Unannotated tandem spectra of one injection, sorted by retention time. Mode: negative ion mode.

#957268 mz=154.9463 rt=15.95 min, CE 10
• 129.998=43
• 136.935=999
• 137.934=234
• 138.924=384
• 154.949=59

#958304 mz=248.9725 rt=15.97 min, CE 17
• 116.996=41
• 122.953=35
• 129.018=35
• 134.990=21
• 144.042=37
• 147.045=41
• 154.994=42
• 162.995=24
• 198.898=67
• 198.923=26
• 204.989=32
• 205.119=25
• 208.980=41
• 210.996=46
• 214.911=74
• 216.873=43
• 230.881=60
• 230.925=81
• 230.974=55
• 231.929=55
• 234.903=31
• 248.972=999

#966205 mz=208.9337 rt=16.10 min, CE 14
• 116.996=168
• 120.953=113
• 123.003=189
• 132.046=216
• 136.916=153
• 136.937=551
• 137.934=187
• 140.995=232
• 150.944=137
• 154.948=999
• 155.142=82
• 155.946=240
• 156.946=204
• 165.014=103
• 172.957=129
• 174.965=42
• 181.996=85
• 192.954=511

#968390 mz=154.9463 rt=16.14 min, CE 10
• 120.896=53
• 136.935=999
• 137.915=70
• 137.937=318
• 138.914=243
• 138.934=455
• 154.947=128

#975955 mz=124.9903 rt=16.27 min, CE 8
• 124.970=161
• 124.992=999
• 125.025=80

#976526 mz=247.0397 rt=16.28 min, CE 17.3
• 136.935=383
• 161.048=411
• 164.992=305
• 167.060=363
• 170.986=465
• 182.987=508
• 196.882=614
• 196.902=411
• 197.008=431
• 206.984=542
• 208.982=317
• 210.908=680
• 210.983=255
• 214.913=563
• 220.989=318
• 228.885=474
• 228.928=898
• 228.958=382
• 228.991=999
• 229.042=634
• 229.925=458
• 230.886=278

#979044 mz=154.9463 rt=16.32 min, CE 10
• 112.033=35
• 136.909=222
• 136.935=999
• 137.934=159
• 138.915=209
• 138.931=579

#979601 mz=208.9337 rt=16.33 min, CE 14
• 103.009=385
• 107.001=178
• 109.147=97
• 112.993=169
• 118.918=158
• 120.929=147
• 123.041=132
• 136.936=753
• 139.034=168
• 140.995=209
• 154.928=364
• 154.949=824
• 155.944=141
• 156.943=289
• 161.016=221
• 164.993=139
• 172.920=291
• 172.958=377
• 190.941=107
• 192.000=340
• 192.938=999
• 194.926=117

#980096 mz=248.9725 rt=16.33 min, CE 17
• 116.996=18
• 136.977=21
• 154.898=31
• 182.999=32
• 188.930=19
• 190.994=37
• 196.901=20
• 197.903=19
• 204.994=28
• 206.013=17
• 214.887=29
• 216.872=19
• 216.908=48
• 228.991=120
• 229.930=56
• 230.913=25
• 230.997=17
• 231.023=30
• 231.924=32
• 232.901=20
• 232.926=35
• 248.973=999

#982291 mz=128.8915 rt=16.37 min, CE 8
• 110.992=213
• 111.007=97
• 127.001=36
• 128.890=999

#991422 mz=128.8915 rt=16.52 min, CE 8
• 128.890=999

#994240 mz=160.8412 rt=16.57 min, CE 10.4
• 118.031=430
• 119.008=83
• 134.026=144
• 141.024=305
• 160.839=999

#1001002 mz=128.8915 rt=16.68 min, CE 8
• 128.892=999

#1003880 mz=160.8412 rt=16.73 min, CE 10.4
• 118.027=108
• 119.012=22
• 120.937=151
• 134.972=243
• 135.008=87
• 160.840=999

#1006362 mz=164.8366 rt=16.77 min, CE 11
• 116.996=241
• 120.920=224
• 120.938=265
• 122.926=373
• 136.935=298
• 164.835=999

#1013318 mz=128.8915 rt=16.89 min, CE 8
• 128.864=137
• 128.892=999

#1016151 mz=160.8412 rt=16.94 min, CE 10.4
• 118.993=262
• 145.896=99
• 160.842=999

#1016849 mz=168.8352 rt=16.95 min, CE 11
• 124.017=104
• 124.899=105
• 124.930=525
• 126.993=174
• 142.990=337
• 168.834=999

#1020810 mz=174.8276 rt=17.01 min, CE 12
• 117.000=128
• 119.004=51
• 120.907=44
• 121.011=25
• 130.967=268
• 132.993=153
• 145.034=108
• 174.830=999

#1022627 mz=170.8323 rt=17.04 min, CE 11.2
• 131.107=63
• 170.833=999

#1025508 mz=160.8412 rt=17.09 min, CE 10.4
• 111.918=27
• 160.842=999

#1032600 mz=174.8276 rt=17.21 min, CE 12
• 116.996=71
• 119.016=552
• 130.937=175
• 130.965=480
• 132.999=91
• 140.922=91
• 140.982=98
• 142.982=131
• 143.020=57
• 146.962=169
• 174.828=999

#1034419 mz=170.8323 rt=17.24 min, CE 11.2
• 137.872=999

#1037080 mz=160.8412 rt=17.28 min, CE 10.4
• 118.030=154
• 160.841=999

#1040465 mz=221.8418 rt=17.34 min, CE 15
• 110.897=108
• 138.931=317
• 147.882=92
• 166.865=185
• 167.843=61
• 167.867=94
• 168.863=572
• 170.844=124
• 176.991=73
• 179.028=156
• 185.841=159
• 185.857=70
• 186.874=158
• 203.827=999
• 204.809=57
• 204.823=121
• 205.808=61
• 205.831=346
• 206.213=37
• 206.889=112
• 221.840=180

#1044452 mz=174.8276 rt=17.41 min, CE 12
• 100.983=132
• 101.007=173
• 102.982=40
• 118.994=133
• 119.016=69
• 129.866=150
• 130.952=179
• 132.971=266
• 132.995=114
• 145.015=110
• 158.991=44
• 174.828=999

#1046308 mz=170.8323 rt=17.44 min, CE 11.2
• 104.994=266
• 136.915=225
• 170.831=999

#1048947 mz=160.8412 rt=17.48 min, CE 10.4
• 118.022=328
• 160.838=999

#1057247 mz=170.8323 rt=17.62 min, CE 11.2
• 170.802=113
• 170.832=999

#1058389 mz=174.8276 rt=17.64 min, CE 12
• 100.984=191
• 100.997=276
• 103.023=999
• 105.031=95
• 119.012=440
• 129.035=67
• 130.965=744
• 131.965=223
• 132.995=284
• 133.019=504
• 141.144=53
• 144.017=417
• 146.952=160

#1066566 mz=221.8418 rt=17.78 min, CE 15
• 119.016=161
• 134.097=143
• 138.947=110
• 142.958=33
• 147.884=311
• 160.836=80
• 162.998=65
• 166.844=121
• 166.864=284
• 167.844=114
• 168.862=588
• 169.844=156
• 185.832=33
• 186.852=35
• 202.941=37
• 203.796=362
• 203.832=999
• 204.805=53
• 204.833=87
• 205.828=456
• 206.118=61
• 221.840=94

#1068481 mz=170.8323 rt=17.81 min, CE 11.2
• 101.007=49
• 118.997=101
• 140.941=135
• 170.834=999

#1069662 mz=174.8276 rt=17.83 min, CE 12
• 101.006=741
• 102.988=387
• 103.019=999
• 104.983=283
• 116.997=696
• 117.037=346
• 119.017=963
• 130.936=719
• 130.967=775
• 132.983=644
• 133.023=688
• 135.059=415
• 143.016=781
• 147.003=910
• 160.029=375

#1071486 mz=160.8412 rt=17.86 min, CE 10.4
• 160.835=999

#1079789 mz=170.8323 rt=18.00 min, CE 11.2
• 102.955=102
• 119.016=142
• 126.944=485
• 130.955=168
• 136.903=106
• 143.015=89
• 154.925=162
• 170.834=999

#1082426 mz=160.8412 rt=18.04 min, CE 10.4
• 160.842=999
• 160.872=30
• 161.125=19

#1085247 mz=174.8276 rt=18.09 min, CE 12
• 100.998=521
• 102.011=340
• 102.959=176
• 116.982=257
• 118.999=345
• 119.017=544
• 120.009=111
• 120.070=79
• 130.975=191
• 132.990=677
• 134.975=476
• 135.011=46
• 138.947=132
• 144.025=319
• 145.004=125
• 174.828=999

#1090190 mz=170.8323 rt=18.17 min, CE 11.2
• 103.025=491
• 118.938=788
• 126.883=337
• 126.957=217
• 154.919=886
• 154.947=999

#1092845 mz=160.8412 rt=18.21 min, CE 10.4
• 160.842=999
• 161.138=15

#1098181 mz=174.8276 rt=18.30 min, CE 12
• 100.990=142
• 101.005=415
• 102.966=119
• 103.006=140
• 104.961=60
• 115.023=111
• 116.984=71
• 119.016=376
• 120.020=175
• 130.968=284
• 132.995=314
• 134.970=97
• 141.868=20
• 156.072=73
• 158.848=78
• 160.832=102
• 174.827=999

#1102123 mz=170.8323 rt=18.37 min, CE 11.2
• 104.992=411
• 125.875=224
• 127.076=500
• 137.878=298
• 143.053=110
• 154.905=429
• 154.947=399
• 156.020=167
• 170.830=999

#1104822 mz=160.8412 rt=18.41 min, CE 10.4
• 114.983=999

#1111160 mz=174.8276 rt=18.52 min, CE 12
• 102.006=497
• 119.019=541
• 128.027=280
• 130.952=452
• 130.968=546
• 132.995=386
• 138.914=274
• 144.004=140
• 145.012=158
• 145.030=89
• 174.827=999

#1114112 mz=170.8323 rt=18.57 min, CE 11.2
• 154.915=206
• 154.949=85
• 170.828=999

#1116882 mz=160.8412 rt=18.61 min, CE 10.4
• 160.843=999

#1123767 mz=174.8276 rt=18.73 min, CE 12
• 101.039=80
• 102.980=95
• 111.077=49
• 117.037=343
• 118.917=116
• 119.014=508
• 121.014=45
• 130.946=112
• 130.967=152
• 132.991=234
• 133.130=25
• 138.943=218
• 139.934=57
• 145.033=100
• 146.949=222
• 148.981=164
• 174.828=999

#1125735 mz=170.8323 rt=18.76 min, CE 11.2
• 128.951=145
• 140.933=282
• 154.913=363
• 154.940=296
• 170.832=999

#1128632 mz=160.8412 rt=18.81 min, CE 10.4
• 160.841=999

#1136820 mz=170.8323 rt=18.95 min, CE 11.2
• 113.027=136
• 127.948=187
• 154.901=130
• 154.951=83
• 170.832=999

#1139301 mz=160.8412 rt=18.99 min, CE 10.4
• 116.889=302
• 118.925=62
• 120.937=360
• 145.860=164
• 160.842=999

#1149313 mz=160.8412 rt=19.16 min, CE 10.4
• 105.626=35
• 125.873=215
• 160.840=999

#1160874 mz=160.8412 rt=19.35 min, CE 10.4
• 116.928=242
• 125.867=524
• 143.858=229
• 160.841=999

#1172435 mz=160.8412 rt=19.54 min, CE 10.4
• 118.027=137
• 118.917=232
• 120.018=405
• 125.854=459
• 129.849=62
• 160.841=999

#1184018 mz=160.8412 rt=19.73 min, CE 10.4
• 118.009=64
• 125.873=132
• 139.073=46
• 145.880=82
• 160.842=999

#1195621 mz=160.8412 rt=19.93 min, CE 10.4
• 118.015=147
• 160.841=999

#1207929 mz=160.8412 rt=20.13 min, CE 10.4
• 118.033=307
• 119.008=170
• 119.046=85
• 120.025=90
• 160.842=999

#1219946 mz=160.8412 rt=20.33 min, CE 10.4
• 116.899=645
• 118.023=510
• 127.846=335
• 133.037=999

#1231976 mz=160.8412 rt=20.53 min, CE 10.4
• 160.827=638
• 160.841=999

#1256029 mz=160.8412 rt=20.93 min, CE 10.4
• 105.040=51
• 160.842=999

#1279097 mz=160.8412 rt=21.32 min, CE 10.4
• 143.866=999

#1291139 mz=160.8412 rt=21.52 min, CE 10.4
• 118.019=92
• 119.016=130
• 125.846=227
• 152.895=122
• 160.841=999

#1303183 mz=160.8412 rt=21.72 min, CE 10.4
• 119.016=337
• 125.874=379
• 144.862=999

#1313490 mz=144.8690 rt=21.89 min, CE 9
• 100.923=85
• 124.942=96
• 144.869=999

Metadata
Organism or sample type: Homo sapiens
Acquired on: Agilent 6550 QTOF
Run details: clinical group: unexplained infertility; method: HILIC negative mode; material: follicular fluid; fertility status: UI; sample source: Follicular fluid
Study: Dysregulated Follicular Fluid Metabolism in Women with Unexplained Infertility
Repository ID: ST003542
